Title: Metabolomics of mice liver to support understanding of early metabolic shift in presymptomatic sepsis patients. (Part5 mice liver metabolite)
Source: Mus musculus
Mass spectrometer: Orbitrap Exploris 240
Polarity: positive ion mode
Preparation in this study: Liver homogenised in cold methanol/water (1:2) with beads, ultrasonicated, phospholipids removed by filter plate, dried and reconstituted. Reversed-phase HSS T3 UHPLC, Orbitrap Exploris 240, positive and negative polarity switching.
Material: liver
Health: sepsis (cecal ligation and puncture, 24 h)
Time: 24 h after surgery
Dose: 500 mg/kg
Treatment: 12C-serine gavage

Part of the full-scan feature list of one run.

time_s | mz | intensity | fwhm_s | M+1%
649 | 331.889 | 7.6e4 | 11 | -
649 | 285.298 | 7.5e4 | 39 | -
650 | 513.419 | 1.9e5 | 5 | -
650 | 507.369 | 1.3e5 | 4 | -
650 | 183.174 | 8.3e4 | 5 | -
650 | 617.385 | 7.8e5 | 6 | 73
650 | 716.516 | 1.5e5 | 12 | -
650 | 219.174 | 9.6e4 | 37 | -
650 | 123.055 | 8.5e4 | 32 | -
650 | 88.022 | 8.3e4 | 11 | -
650 | 206.089 | 8.1e4 | 28 | -
651 | 468.389 | 5.3e5 | 6 | -
651 | 336.326 | 3.2e5 | 11 | 30
651 | 624.443 | 8.0e4 | 5 | -
651 | 702.413 | 7.4e4 | 10 | -
652 | 609.380 | 9.0e4 | 35 | -
652 | 595.371 | 8.8e5 | 6 | 69
652 | 424.363 | 3.6e5 | 7 | -
652 | 503.887 | 1.8e5 | 19 | -
652 | 485.356 | 1.7e5 | 5 | -
652 | 380.337 | 1.4e5 | 10 | -
652 | 365.303 | 1.0e5 | 24 | -
652 | 363.311 | 9.9e4 | 5 | -
653 | 463.342 | 1.8e5 | 4 | 47
653 | 358.308 | 1.1e5 | 10 | -
653 | 602.430 | 8.3e4 | 4 | -
654 | 672.489 | 1.9e5 | 6 | -
654 | 267.231 | 8.0e4 | 36 | -
654 | 573.358 | 9.5e5 | 5 | 73
654 | 441.330 | 1.6e5 | 5 | 66
654 | 558.403 | 9.9e4 | 5 | -
654 | 287.149 | 7.6e4 | 30 | -
654 | 336.311 | 7.6e4 | 11 | -
654 | 702.536 | 7.5e4 | 8 | -
655 | 620.404 | 2.2e5 | 5 | -
655 | 580.416 | 9.8e4 | 14 | -
655 | 461.363 | 9.4e4 | 24 | -
655 | 658.510 | 9.0e4 | 14 | -
656 | 540.447 | 3.6e5 | 6 | 32
656 | 629.467 | 7.6e4 | 3 | -
656 | 551.345 | 9.8e5 | 6 | 63
656 | 294.920 | 9.7e5 | 3 | -
656 | 149.961 | 2.9e5 | 3 | -
656 | 181.987 | 2.1e5 | 4 | -
656 | 521.773 | 1.8e5 | 5 | -
656 | 507.794 | 1.8e5 | 5 | -
656 | 820.599 | 1.2e5 | 4 | -
656 | 152.969 | 8.5e4 | 4 | -
656 | 111.080 | 7.7e4 | 18 | -
658 | 399.358 | 5.1e5 | 5 | 29
658 | 584.437 | 2.6e5 | 6 | 35
658 | 421.341 | 1.3e5 | 3 | -
658 | 536.390 | 1.2e5 | 8 | -
658 | 734.570 | 1.1e5 | 81 | -
658 | 587.868 | 7.8e4 | 9 | -
658 | 419.818 | 7.6e4 | 4 | -
658 | 529.332 | 8.0e5 | 6 | 66
658 | 776.573 | 1.9e5 | 5 | 46
659 | 468.290 | 1.3e5 | 4 | -
659 | 84.044 | 8.9e4 | 237 | -
659 | 695.499 | 8.9e4 | 5 | -
660 | 732.547 | 3.2e5 | 5 | 43
660 | 758.570 | 8.6e4 | 8 | -
661 | 507.319 | 6.1e5 | 6 | 58
661 | 540.411 | 2.2e5 | 6 | 37
661 | 584.472 | 1.9e5 | 5 | -
661 | 664.429 | 1.2e5 | 4 | -
661 | 492.363 | 1.0e5 | 6 | -
661 | 512.795 | 8.8e4 | 25 | -
661 | 469.295 | 8.7e4 | 9 | -
661 | 172.170 | 7.6e4 | 4 | -
662 | 253.214 | 7.2e5 | 5 | 15
662 | 688.521 | 4.6e5 | 5 | 38
662 | 255.232 | 3.9e5 | 8 | 16
662 | 237.221 | 1.8e5 | 6 | -
662 | 242.248 | 1.0e5 | 3 | -
662 | 285.298 | 7.5e4 | 18 | -
662 | 197.154 | 8.2e4 | 89 | -
662 | 98.079 | 7.6e4 | 37 | -
663 | 952.579 | 2.1e5 | 6 | 64
663 | 543.842 | 1.0e5 | 25 | -
663 | 514.377 | 1.0e5 | 15 | -
663 | 521.828 | 1.0e5 | 6 | -
663 | 557.348 | 9.8e4 | 5 | -
663 | 470.351 | 9.7e4 | 9 | -
663 | 535.335 | 8.4e4 | 14 | -
663 | 85.101 | 8.3e4 | 54 | -
663 | 135.117 | 7.6e4 | 11 | -
664 | 644.494 | 6.0e5 | 5 | 42
664 | 485.306 | 3.4e5 | 6 | 28
664 | 496.385 | 2.3e5 | 6 | -
664 | 198.185 | 1.0e5 | 73 | -
664 | 221.117 | 8.4e4 | 66 | -
664 | 114.066 | 1.0e5 | 133 | -
664 | 183.138 | 8.0e4 | 41 | -
664 | 434.852 | 7.4e4 | 26 | -
665 | 600.468 | 8.1e5 | 5 | 38
665 | 496.340 | 2.5e5 | 5 | -
665 | 463.293 | 1.3e5 | 7 | -
665 | 708.456 | 1.2e5 | 3 | -
665 | 628.500 | 1.0e5 | 5 | -
665 | 286.274 | 9.8e4 | 8 | -
665 | 125.032 | 8.3e4 | 28 | -
665 | 163.075 | 7.8e4 | 6 | -
665 | 300.290 | 7.7e4 | 5 | -
665 | 207.159 | 7.6e4 | 11 | -
666 | 685.436 | 3.9e5 | 213 | 50
666 | 908.552 | 3.0e5 | 7 | 64
666 | 113.132 | 7.5e4 | 11 | -
666 | 564.359 | 7.4e4 | 10 | -
666 | 471.795 | 8.6e4 | 9 | -
667 | 71.086 | 2.5e5 | 18 | -
667 | 312.363 | 1.8e5 | 12 | -
667 | 429.240 | 1.7e5 | 13 | -
667 | 233.175 | 7.7e4 | 24 | -
667 | 135.117 | 7.6e4 | 11 | -
668 | 864.526 | 4.1e5 | 6 | 56
668 | 358.368 | 1.6e5 | 5 | -
668 | 115.039 | 1.4e5 | 30 | -
668 | 167.034 | 9.3e4 | 6 | -
668 | 277.180 | 7.9e4 | 22 | -
668 | 698.264 | 9.8e5 | 103 | 30
668 | 628.463 | 2.4e5 | 5 | 27
668 | 694.496 | 1.9e5 | 48 | -
668 | 422.327 | 1.5e5 | 9 | -
668 | 121.101 | 8.1e4 | 3 | -
668 | 257.248 | 7.7e4 | 22 | -
669 | 682.487 | 1.8e5 | 212 | -
669 | 701.408 | 1.7e5 | 129 | -
669 | 331.889 | 7.9e4 | 18 | -
669 | 131.070 | 7.5e4 | 13 | -
670 | 678.338 | 4.8e5 | 108 | -
670 | 820.500 | 4.2e5 | 6 | 58
671 | 292.285 | 3.2e5 | 5 | -
671 | 297.240 | 2.3e5 | 5 | -
671 | 585.440 | 8.4e4 | 5 | -
671 | 659.288 | 3.0e5 | 6 | -
671 | 407.337 | 1.4e5 | 5 | -
671 | 512.316 | 1.3e5 | 5 | -
671 | 513.322 | 1.2e5 | 55 | -
671 | 150.027 | 1.1e5 | 160 | -
671 | 306.300 | 7.4e4 | 4 | -
672 | 363.311 | 6.2e5 | 5 | 26
672 | 776.473 | 3.7e5 | 7 | 47
672 | 637.305 | 3.2e5 | 5 | 40
672 | 675.262 | 1.2e5 | 5 | -
672 | 296.899 | 8.1e4 | 26 | -
672 | 163.075 | 7.5e4 | 3 | -
673 | 380.337 | 9.9e5 | 5 | 21
673 | 491.309 | 9.3e4 | 27 | -
673 | 136.990 | 8.0e4 | 22 | -
673 | 319.284 | 9.7e5 | 5 | 19
673 | 336.311 | 6.8e5 | 5 | 24
673 | 649.303 | 8.5e4 | 14 | -
674 | 540.411 | 2.1e5 | 6 | 42
674 | 389.306 | 1.1e5 | 4 | -
674 | 411.319 | 9.6e4 | 3 | -
674 | 341.267 | 8.4e4 | 3 | -
675 | 695.499 | 9.3e4 | 18 | -
675 | 249.206 | 7.9e4 | 44 | -
675 | 253.180 | 7.4e4 | 16 | -
675 | 732.447 | 3.8e5 | 5 | 49
675 | 595.371 | 8.5e4 | 9 | -
676 | 269.247 | 3.4e5 | 7 | -
676 | 237.221 | 9.6e4 | 7 | -
677 | 683.293 | 6.2e5 | 103 | -
677 | 556.342 | 1.3e5 | 5 | -
677 | 309.240 | 1.3e5 | 7 | -
677 | 557.347 | 1.2e5 | 12 | -
677 | 470.351 | 9.1e4 | 9 | -
677 | 267.268 | 8.2e4 | 49 | -
677 | 496.385 | 2.0e5 | 6 | -
677 | 834.615 | 1.0e5 | 6 | -
677 | 527.435 | 7.9e4 | 7 | -
678 | 688.421 | 3.0e5 | 7 | 53
678 | 661.312 | 2.9e5 | 87 | -
678 | 280.263 | 2.3e5 | 5 | -
678 | 601.373 | 1.2e5 | 10 | -
678 | 448.336 | 1.0e5 | 7 | -
678 | 804.489 | 8.0e4 | 7 | -
678 | 291.195 | 7.8e4 | 15 | -
679 | 315.253 | 1.0e5 | 7 | -
679 | 644.395 | 2.4e5 | 6 | 54
680 | 600.368 | 2.0e5 | 5 | -
680 | 349.237 | 1.8e5 | 5 | -
680 | 452.358 | 1.2e5 | 18 | -
681 | 426.324 | 1.1e5 | 8 | -
681 | 404.311 | 1.1e5 | 7 | -
681 | 565.855 | 7.9e4 | 7 | -
681 | 660.308 | 8.7e5 | 97 | -
681 | 790.589 | 1.5e5 | 10 | -
682 | 257.190 | 8.6e4 | 5 | -
682 | 127.112 | 8.2e4 | 64 | -
683 | 289.274 | 2.1e5 | 20 | -
683 | 472.780 | 7.4e4 | 14 | -
683 | 684.297 | 1.2e5 | 84 | -
683 | 135.117 | 7.9e4 | 9 | -
683 | 535.335 | 7.8e4 | 7 | -
684 | 219.174 | 1.0e5 | 103 | -
684 | 439.381 | 8.1e4 | 15 | -
685 | 746.562 | 2.7e5 | 9 | 43
685 | 702.536 | 4.7e5 | 9 | 40
686 | 263.237 | 8.2e4 | 3 | -
687 | 377.266 | 1.7e5 | 5 | -
687 | 355.285 | 1.4e5 | 9 | -
687 | 139.112 | 1.1e5 | 72 | -
688 | 553.408 | 5.2e5 | 24 | -
688 | 467.301 | 7.8e4 | 20 | -
688 | 183.174 | 7.4e4 | 17 | -
689 | 658.510 | 5.9e5 | 9 | 35
689 | 624.236 | 7.8e4 | 32 | -
689 | 70.073 | 7.7e4 | 18 | -
689 | 507.794 | 6.0e5 | 3 | -
689 | 521.773 | 5.4e5 | 4 | -
689 | 294.920 | 4.7e5 | 3 | -
689 | 513.415 | 1.9e5 | 20 | 36
689 | 181.987 | 1.1e5 | 16 | -
689 | 426.325 | 9.0e4 | 6 | -
689 | 336.326 | 8.7e4 | 30 | -
689 | 269.211 | 7.8e4 | 14 | -
689 | 313.310 | 7.7e4 | 10 | -
690 | 139.075 | 7.8e4 | 39 | -
690 | 614.484 | 8.2e5 | 8 | 42
690 | 548.452 | 2.2e5 | 27 | 46
690 | 87.077 | 2.0e5 | 4 | -
691 | 143.107 | 7.6e4 | 14 | -
691 | 230.183 | 7.4e4 | 3 | -
692 | 517.778 | 8.8e4 | 30 | -
692 | 123.055 | 7.4e4 | 21 | -
692 | 554.409 | 1.8e5 | 22 | -
692 | 631.392 | 7.8e4 | 29 | -
692 | 300.290 | 7.6e4 | 14 | -
692 | 481.890 | 7.5e4 | 6 | -
693 | 570.458 | 9.4e5 | 8 | 32
693 | 287.149 | 9.0e4 | 76 | -
694 | 441.298 | 1.3e5 | 116 | -
694 | 470.350 | 7.8e4 | 5 | -
694 | 695.499 | 7.8e4 | 6 | -
694 | 526.431 | 9.0e5 | 9 | 31
694 | 470.812 | 6.6e5 | 3 | -
694 | 691.350 | 1.6e5 | 59 | -
694 | 327.078 | 8.1e4 | 32 | -
695 | 295.226 | 8.0e4 | 6 | -
695 | 187.133 | 7.4e4 | 5 | -
696 | 522.356 | 1.1e5 | 5 | -
696 | 471.796 | 9.3e5 | 5 | -
696 | 482.405 | 8.5e5 | 9 | 29
696 | 507.793 | 5.2e5 | 6 | -
696 | 521.773 | 4.7e5 | 7 | -
696 | 679.341 | 8.3e4 | 72 | -
696 | 359.243 | 8.0e4 | 35 | -
697 | 469.295 | 8.9e4 | 38 | -
697 | 267.231 | 8.0e4 | 7 | -
697 | 291.195 | 7.6e4 | 32 | -
698 | 87.084 | 1.9e5 | 9 | -
698 | 491.309 | 8.4e4 | 24 | -
698 | 331.889 | 8.4e4 | 9 | -
698 | 595.371 | 8.2e4 | 10 | -
698 | 294.920 | 4.6e5 | 7 | -
698 | 371.363 | 2.7e5 | 6 | -
699 | 438.379 | 6.1e5 | 9 | -
699 | 255.232 | 4.6e5 | 7 | -
699 | 272.258 | 2.3e5 | 6 | -
699 | 340.358 | 1.9e5 | 25 | -
699 | 237.221 | 1.5e5 | 8 | -
699 | 277.214 | 1.4e5 | 5 | -
699 | 168.919 | 1.2e5 | 206 | -
699 | 297.242 | 8.7e4 | 17 | -
699 | 469.329 | 8.1e4 | 25 | -
700 | 394.353 | 2.6e5 | 9 | 31
700 | 339.251 | 1.6e5 | 5 | -
700 | 377.326 | 1.4e5 | 10 | -
700 | 702.413 | 7.9e4 | 13 | -
700 | 337.235 | 8.5e4 | 3 | -
701 | 315.253 | 4.7e5 | 7 | 23
701 | 495.224 | 8.1e4 | 47 | -
701 | 440.869 | 7.4e4 | 6 | -
701 | 285.298 | 7.4e4 | 26 | -
702 | 402.358 | 1.2e5 | 27 | -
702 | 129.091 | 8.6e4 | 5 | -
702 | 472.780 | 7.5e4 | 10 | -
702 | 747.566 | 1.1e5 | 13 | -
704 | 702.536 | 4.1e5 | 8 | 43
704 | 393.298 | 2.7e5 | 12 | 29
704 | 427.378 | 2.3e5 | 39 | -
704 | 270.316 | 1.2e5 | 6 | -
704 | 136.990 | 7.9e4 | 40 | -
704 | 319.284 | 7.4e4 | 7 | -
705 | 554.176 | 5.4e5 | 5 | 47
705 | 371.101 | 3.3e5 | 5 | 35
705 | 537.149 | 9.7e4 | 5 | -
705 | 241.180 | 9.6e4 | 6 | -
705 | 144.066 | 9.4e4 | 114 | -
706 | 129.055 | 1.0e5 | 36 | -
706 | 388.342 | 8.6e4 | 9 | -
706 | 189.112 | 7.6e4 | 66 | -
707 | 221.117 | 8.7e4 | 88 | -
707 | 434.852 | 8.3e4 | 25 | -
707 | 573.358 | 7.6e4 | 35 | -
707 | 600.698 | 7.5e4 | 20 | -
708 | 449.360 | 1.1e5 | 44 | -
708 | 444.405 | 8.1e4 | 28 | -
708 | 774.557 | 7.7e4 | 5 | -
709 | 369.384 | 2.3e5 | 7 | -
709 | 197.154 | 7.8e4 | 22 | -
709 | 331.889 | 7.4e4 | 14 | -
710 | 271.206 | 1.0e5 | 5 | -
710 | 430.389 | 7.2e5 | 6 | 28
710 | 507.793 | 5.5e5 | 3 | -
710 | 521.772 | 4.7e5 | 5 | -
710 | 149.961 | 2.6e5 | 3 | -
710 | 148.977 | 2.2e5 | 4 | -
710 | 181.987 | 1.8e5 | 6 | -
710 | 517.778 | 9.4e4 | 30 | -
710 | 253.180 | 8.5e4 | 59 | -
710 | 98.079 | 8.5e4 | 88 | -
710 | 127.075 | 8.1e4 | 28 | -
710 | 380.301 | 7.9e4 | 5 | -
710 | 183.138 | 7.7e4 | 24 | -
712 | 570.458 | 7.6e5 | 8 | 34
712 | 730.531 | 1.0e5 | 9 | -
713 | 526.431 | 8.1e5 | 9 | -
713 | 535.335 | 8.7e4 | 9 | -
713 | 269.211 | 7.7e4 | 10 | -
714 | 243.195 | 8.1e4 | 68 | -
714 | 296.899 | 7.6e4 | 40 | -
714 | 686.505 | 1.8e5 | 9 | 53
715 | 377.229 | 2.2e5 | 5 | -
715 | 700.264 | 1.5e5 | 86 | -
715 | 270.279 | 1.4e5 | 7 | -
715 | 103.050 | 7.6e4 | 24 | -
716 | 143.107 | 8.4e4 | 15 | -
716 | 246.178 | 8.0e4 | 20 | -
716 | 483.408 | 2.1e5 | 9 | -
716 | 348.275 | 1.1e5 | 6 | -
716 | 587.868 | 8.6e4 | 4 | -
716 | 313.310 | 7.9e4 | 10 | -
716 | 495.224 | 7.5e4 | 11 | -
717 | 303.253 | 9.5e4 | 3 | -
718 | 642.479 | 2.7e5 | 9 | 40
718 | 200.164 | 9.0e4 | 11 | -
718 | 491.309 | 8.3e4 | 9 | -
719 | 438.379 | 5.5e5 | 9 | -
719 | 300.290 | 4.4e5 | 6 | -
719 | 388.394 | 2.4e5 | 7 | -
719 | 760.465 | 1.3e5 | 4 | -
719 | 271.206 | 8.3e4 | 5 | -
720 | 533.280 | 1.8e5 | 7 | 44
720 | 322.272 | 7.8e4 | 4 | -
721 | 327.078 | 8.1e4 | 23 | -
721 | 513.416 | 7.9e4 | 16 | -
721 | 564.359 | 7.4e4 | 35 | -
721 | 609.380 | 9.3e4 | 44 | -
722 | 598.452 | 3.0e5 | 9 | 44
722 | 267.195 | 8.6e4 | 76 | -
725 | 554.428 | 2.9e5 | 9 | 48
725 | 686.505 | 1.1e5 | 5 | -
725 | 290.926 | 9.9e4 | 67 | -
725 | 649.303 | 7.7e4 | 18 | -
725 | 511.328 | 7.7e4 | 6 | -
726 | 746.563 | 9.6e4 | 9 | -
726 | 113.096 | 8.6e4 | 34 | -
726 | 85.101 | 7.4e4 | 19 | -
727 | 481.891 | 8.1e4 | 4 | -
727 | 503.822 | 6.9e5 | 3 | -
727 | 507.793 | 3.5e5 | 3 | -
727 | 521.773 | 3.2e5 | 3 | -
727 | 388.342 | 1.4e5 | 6 | -
728 | 434.852 | 8.2e4 | 36 | -
729 | 702.537 | 1.5e5 | 7 | -
729 | 512.415 | 8.7e4 | 94 | -
729 | 510.400 | 3.0e5 | 9 | -
729 | 780.554 | 1.5e5 | 59 | -
731 | 278.245 | 8.0e5 | 6 | 18
731 | 730.531 | 9.9e4 | 6 | -
731 | 511.403 | 9.5e4 | 7 | -
732 | 658.510 | 1.8e5 | 8 | 39
732 | 115.039 | 1.4e5 | 43 | -
732 | 267.230 | 1.1e5 | 14 | -
732 | 135.117 | 8.2e4 | 63 | -
732 | 244.191 | 8.0e4 | 134 | -
732 | 163.075 | 7.8e4 | 29 | -
733 | 344.316 | 1.8e5 | 5 | -
733 | 246.178 | 7.6e4 | 22 | -
733 | 471.796 | 7.3e5 | 3 | -
733 | 507.794 | 5.4e5 | 3 | -
733 | 521.773 | 4.3e5 | 3 | -
733 | 470.812 | 4.3e5 | 3 | -
733 | 294.920 | 4.1e5 | 5 | -
733 | 466.374 | 1.9e5 | 10 | 30
733 | 474.415 | 9.5e4 | 33 | -
733 | 327.078 | 7.7e4 | 19 | -
734 | 337.932 | 7.4e4 | 7 | -
735 | 614.484 | 2.2e5 | 8 | 34
735 | 237.221 | 8.5e4 | 26 | -
735 | 139.075 | 8.4e4 | 65 | -
735 | 480.373 | 1.0e5 | 28 | -
735 | 513.322 | 9.0e4 | 24 | -
736 | 686.505 | 1.7e5 | 6 | -
736 | 297.279 | 1.6e5 | 9 | -
